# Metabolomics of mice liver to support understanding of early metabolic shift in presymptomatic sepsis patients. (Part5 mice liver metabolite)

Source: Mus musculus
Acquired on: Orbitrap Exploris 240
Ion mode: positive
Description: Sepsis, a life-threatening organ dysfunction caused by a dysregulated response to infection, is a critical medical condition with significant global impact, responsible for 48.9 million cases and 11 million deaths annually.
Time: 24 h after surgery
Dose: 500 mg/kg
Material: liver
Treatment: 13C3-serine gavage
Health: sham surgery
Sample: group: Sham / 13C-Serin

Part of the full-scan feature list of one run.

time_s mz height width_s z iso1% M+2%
410 707.384 3.0e5 6 - - -
411 441.250 1.6e6 3 - - -
411 696.796 1.5e6 3 - - -
411 495.821 1.5e6 3 2 59 -
411 696.596 1.2e6 3 - - -
411 498.832 1.1e6 3 2 58 -
411 854.476 1.1e6 3 2 111 -
411 188.128 8.2e5 3 - - -
411 696.996 7.9e5 3 - - -
411 569.986 7.8e5 3 3 104 -
411 870.494 6.9e5 3 2 61 -
411 870.744 6.4e5 3 - - -
411 557.334 6.4e5 3 - - -
411 580.831 6.0e5 3 - - -
411 696.396 6.0e5 3 - - -
411 580.665 5.5e5 3 - - -
411 338.205 5.4e5 4 - - -
411 673.791 5.2e5 3 - - -
411 697.197 5.1e5 3 - - -
411 474.279 4.8e5 3 - - -
411 534.349 4.3e5 3 2 68 -
411 433.248 4.1e5 3 - - -
411 670.064 3.8e5 3 - - -
411 803.445 3.6e5 8 - - -
411 703.389 3.6e5 5 - - -
411 644.689 3.3e5 3 - - -
411 803.588 3.2e5 5 - - -
411 317.126 2.9e5 3 - - -
411 152.107 2.8e5 3 - - -
411 153.091 2.7e5 5 - - -
411 870.242 2.5e5 3 - - -
411 719.395 2.5e5 5 - - -
411 107.085 2.3e5 8 - - -
411 290.150 1.2e6 3 - - -
411 714.388 9.1e5 3 3 138 -
411 387.261 6.4e5 3 - - -
411 302.208 6.4e5 3 - - -
411 648.365 5.1e5 3 - - -
411 324.190 3.2e5 5 - - -
411 232.154 3.1e5 3 - - -
411 125.096 2.4e5 15 - - -
411 688.357 2.0e5 5 - - -
412 571.356 1.5e6 3 - - -
412 514.335 1.3e6 3 - - -
412 668.113 1.2e6 3 2 44 -
412 226.141 9.6e5 4 - - -
412 350.207 9.2e5 5 1 18 -
412 667.862 8.3e5 3 2 107 -
412 890.483 5.2e5 3 - - -
412 684.837 4.7e5 3 - - -
412 173.117 4.1e5 4 - - -
412 403.255 4.1e5 3 - - -
412 890.817 3.6e5 3 - - -
412 527.319 3.3e5 4 - - -
412 635.370 2.3e5 3 - - -
412 549.308 1.9e5 3 - - -
412 809.081 1.8e5 3 3 137 -
412 141.091 1.7e5 5 - - -
413 342.239 1.9e6 3 - - -
413 521.239 1.7e6 3 2 56 -
413 172.133 1.7e6 5 - - -
413 320.161 1.3e6 3 - - -
413 435.215 9.5e5 3 2 53 -
413 683.380 9.5e5 3 - - -
413 155.107 9.1e5 4 - - -
413 652.412 7.1e5 2 - - -
413 556.320 6.6e5 3 - - -
413 741.425 5.6e5 3 - - -
413 506.284 4.9e5 3 - - -
413 488.813 4.8e5 3 - - -
413 806.929 4.6e5 4 2 83 -
413 556.069 3.9e5 3 - - -
413 372.189 3.8e5 4 - - -
413 883.791 3.5e5 3 3 104 -
413 645.744 3.4e5 3 - - -
413 662.845 3.2e5 3 - - -
413 645.944 3.1e5 4 - - -
413 109.101 3.1e5 9 - - -
413 407.229 2.4e5 8 - - -
413 373.245 1.0e6 5 - - -
413 413.276 9.1e5 3 - - -
413 575.354 8.9e5 3 - - -
413 403.234 8.2e5 3 - - -
413 607.819 7.6e5 4 - - -
413 607.568 6.8e5 3 - - -
413 720.723 5.2e5 3 3 106 -
413 617.330 5.1e5 4 - - -
413 807.177 4.8e5 4 - - -
413 780.981 4.4e5 3 3 130 -
413 781.434 4.2e5 3 - - -
413 664.890 4.2e5 4 - - -
413 805.054 4.2e5 5 - - -
413 805.433 3.4e5 3 - - -
413 758.920 3.3e5 3 2 80 -
413 785.932 3.1e5 3 - - -
413 790.413 2.7e5 5 - - -
413 583.330 2.6e5 4 - - -
413 920.065 2.3e5 4 - - -
414 267.132 1.6e6 3 - - -
414 756.895 1.5e6 3 2 147 -
